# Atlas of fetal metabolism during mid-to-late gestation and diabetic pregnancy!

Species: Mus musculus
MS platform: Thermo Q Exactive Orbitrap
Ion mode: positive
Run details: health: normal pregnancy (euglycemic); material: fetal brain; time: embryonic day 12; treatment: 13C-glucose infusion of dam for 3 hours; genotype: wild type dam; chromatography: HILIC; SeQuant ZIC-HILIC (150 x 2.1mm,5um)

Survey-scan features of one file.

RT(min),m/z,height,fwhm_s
6.54,244.1902,1.7e4,29
6.54,156.1019,1.6e4,23
6.54,245.1492,1.6e4,26
6.59,715.0623,2.1e5,13
6.59,711.0684,1.9e5,13
6.59,256.1649,1.2e5,51
6.59,717.0593,1.2e5,13
6.59,709.0710,1.0e5,13
6.59,192.0499,6.4e4,38
6.59,718.0206,6.1e4,13
6.59,720.0177,6.1e4,13
6.59,198.0969,5.3e4,13
6.59,313.9823,5.1e4,13
6.59,212.1360,5.0e4,39
6.59,716.0234,4.8e4,13
6.59,210.0606,4.6e4,13
6.59,248.1121,4.3e4,16
6.59,308.0902,4.2e4,36
6.59,280.2628,4.0e4,42
6.59,225.0712,3.7e4,19
6.59,244.1173,3.3e4,29
6.59,332.0744,3.1e4,26
6.59,272.1335,2.7e4,16
6.59,277.0887,2.6e4,23
6.59,190.0818,2.6e4,13
6.59,237.1956,2.5e4,39
6.59,157.0970,2.4e4,32
6.59,596.0743,1.6e4,16
6.59,155.1065,1.3e4,26
6.59,262.1430,1.2e4,19
6.65,212.1279,2.0e5,48
6.65,204.0976,1.8e5,23
6.65,266.0298,1.4e5,19
6.65,213.0938,1.0e5,51
6.65,384.1490,9.0e4,29
6.65,574.0933,8.8e4,23
6.65,252.1072,8.7e4,23
6.65,255.1171,6.2e4,19
6.65,288.0116,5.1e4,19
6.65,207.1077,4.9e4,23
6.65,282.1176,4.5e4,23
6.65,274.0912,4.2e4,23
6.65,253.1108,4.2e4,19
6.65,189.1062,4.0e4,16
6.65,245.1125,3.8e4,32
6.65,212.1179,3.7e4,26
6.65,200.1127,3.6e4,19
6.65,254.1140,3.3e4,19
6.65,288.1375,2.9e4,13
6.65,261.0745,2.8e4,16
6.65,158.1538,2.5e4,29
6.65,261.1375,2.5e4,16
6.65,274.1756,2.5e4,38
6.65,401.1757,2.3e4,29
6.65,135.0667,2.2e4,39
6.65,243.1370,2.1e4,32
6.65,220.1004,2.0e4,23
6.65,190.0495,2.0e4,26
6.65,158.1174,1.8e4,26
6.65,761.5858,1.1e4,26
6.70,212.1052,1.7e5,45
6.70,148.0966,1.3e5,42
6.70,212.1031,1.2e5,39
6.70,219.0972,6.7e4,23
6.70,178.0708,4.3e4,23
6.70,292.1021,3.0e4,19
6.70,120.0497,2.6e4,26
6.70,477.1178,2.5e4,16
6.70,286.1140,2.3e4,19
6.70,171.1375,2.0e4,23
6.70,104.0989,1.6e4,29
6.70,166.0859,1.6e4,23
6.70,758.5665,1.5e4,29
6.70,118.1203,1.5e4,26
6.75,120.0301,1.6e5,13
6.75,194.0657,1.5e5,19
6.75,164.0291,1.2e5,19
6.75,211.0881,8.0e4,23
6.75,363.1057,5.0e4,13
6.75,205.1181,4.8e4,22
6.75,310.1122,4.7e4,19
6.75,298.0961,4.1e4,39
6.75,385.0876,4.0e4,13
6.75,314.0839,3.7e4,16
6.75,313.1234,3.4e4,13
6.75,382.1994,3.3e4,32
6.75,260.1713,3.2e4,19
6.75,440.2046,3.1e4,29
6.75,423.1817,3.1e4,39
6.75,265.1024,2.8e4,16
6.75,422.1048,2.6e4,19
6.75,375.1161,2.3e4,13
6.75,176.1278,2.3e4,19
6.75,487.2122,2.3e4,19
6.75,208.0780,2.0e4,16
6.75,173.0918,1.9e4,29
6.75,429.1577,1.6e4,13
6.75,224.1278,1.5e4,23
6.75,187.1074,1.5e4,19
6.75,176.0552,1.4e4,13
6.75,221.1037,1.4e4,13
6.81,142.0473,1.8e5,16
6.81,212.0841,1.6e5,32
6.81,406.1310,1.5e5,23
6.81,290.1339,1.4e5,23
6.81,212.0863,1.4e5,29
6.81,176.0915,1.3e5,19
6.81,216.0475,8.4e4,16
6.81,358.1963,8.3e4,19
6.81,198.0427,5.2e4,19
6.81,209.0685,3.8e4,29
6.81,236.0726,3.7e4,29
6.81,503.2072,3.4e4,16
6.81,312.1157,3.0e4,13
6.81,174.0759,2.9e4,19
6.81,441.1538,2.7e4,19
6.81,234.0967,2.3e4,22
6.81,487.2785,2.1e4,13
6.81,84.0449,1.8e4,16
6.81,208.0637,1.7e4,23
6.81,221.0419,1.7e4,16
6.81,346.1235,1.6e4,13
6.81,174.1122,1.5e4,26
6.86,212.0589,1.4e5,20
6.86,120.0514,1.4e5,23
6.86,219.0471,1.3e5,16
6.86,212.1786,1.1e5,29
6.86,401.2133,5.7e4,23
6.86,121.0627,5.1e4,16
6.86,120.0694,5.0e4,16
6.86,266.1227,4.2e4,16
6.86,360.1490,4.2e4,17
6.86,161.0919,3.8e4,16
6.86,120.0471,3.1e4,16
6.86,212.0778,3.1e4,29
6.86,333.0855,2.6e4,16
6.86,218.1496,2.5e4,13
6.86,189.0866,2.4e4,26
6.86,184.0366,2.1e4,13
6.86,373.2071,2.0e4,16
6.86,120.0576,2.0e4,16
6.92,212.0142,1.6e5,20
6.92,120.0312,1.5e5,23
6.92,120.0810,9.8e4,10
6.92,120.0608,7.6e4,16
6.92,169.9856,7.1e4,13
6.92,164.0664,5.2e4,39
6.92,148.0602,5.0e4,36
6.92,212.0733,4.1e4,29
6.92,233.1125,3.1e4,20
6.92,180.1591,1.3e4,19
6.97,773.0753,1.7e5,22
6.97,212.0624,1.5e5,19
6.97,258.1495,1.5e5,37
6.97,523.0471,1.4e5,10
6.97,398.0321,1.3e5,31
6.97,247.1396,1.3e5,22
6.97,219.1334,7.1e4,19
6.97,223.0809,7.1e4,19
6.97,309.1283,6.2e4,19
6.97,86.0605,5.6e4,69
6.97,250.1498,5.3e4,16
6.97,198.1232,2.3e4,16
6.97,188.1753,1.9e4,32
7.03,125.9839,2.1e5,10
7.03,280.0912,1.6e5,19
7.03,343.1525,1.4e5,19
7.03,152.0471,9.4e4,42
7.03,174.0871,9.3e4,19
7.03,229.0849,4.2e4,19
7.03,116.1435,2.6e4,16
7.03,90.0918,2.4e4,36
7.08,231.1448,2.0e5,22
7.08,258.1675,1.5e5,19
7.08,440.0597,9.2e4,16
7.08,876.1075,8.8e4,13
7.08,751.0931,8.3e4,16
7.13,283.1094,2.0e5,19
7.13,86.0960,1.0e5,19
7.13,261.6043,1.0e5,12
7.13,768.1199,9.6e4,13
7.13,257.0795,9.2e4,22
7.13,110.0073,9.0e4,25
7.13,132.0258,7.7e4,13
7.13,250.9949,7.7e4,18
7.13,251.1392,6.5e4,21
7.13,508.1380,4.8e4,19
7.18,127.0190,2.1e5,18
7.18,258.0791,1.9e5,19
7.18,104.1073,1.5e5,18
7.18,593.1212,1.3e5,18
7.18,273.0175,6.7e4,25
7.18,718.1339,6.7e4,12
7.18,71.0728,5.7e4,19
7.23,715.1253,1.7e5,18
7.23,126.0354,1.1e5,30
7.23,252.0338,8.1e4,18
7.28,590.1116,2.1e5,18
7.28,91.2864,1.3e5,21
7.28,90.0461,1.1e5,18
